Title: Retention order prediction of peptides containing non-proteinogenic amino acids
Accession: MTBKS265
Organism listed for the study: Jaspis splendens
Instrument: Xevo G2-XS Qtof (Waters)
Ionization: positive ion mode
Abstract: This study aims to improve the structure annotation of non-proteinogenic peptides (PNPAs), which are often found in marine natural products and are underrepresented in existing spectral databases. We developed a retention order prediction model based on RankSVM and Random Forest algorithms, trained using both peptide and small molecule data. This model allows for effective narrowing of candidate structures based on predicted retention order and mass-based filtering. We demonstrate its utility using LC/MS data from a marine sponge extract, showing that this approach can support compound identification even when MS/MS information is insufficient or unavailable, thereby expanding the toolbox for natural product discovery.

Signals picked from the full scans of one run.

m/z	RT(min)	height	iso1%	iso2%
186.958	14.51	9.1e2	-	-
158.961	14.52	1.3e3	-	-
186.955	14.56	7.2e2	-	-
97.969	14.58	9.2e2	-	-
186.955	14.64	1.0e3	-	-
221.086	14.68	7.0e2	-	-
158.962	14.72	1.4e3	-	-
158.964	14.81	1.1e3	-	-
135.945	14.82	7.3e2	-	-
186.954	14.83	7.3e2	-	-
117.936	14.92	1.0e3	-	-
221.084	14.93	6.6e2	-	-
186.957	14.93	9.7e2	-	-
158.964	14.94	1.3e3	-	-
158.961	14.98	1.2e3	13	-
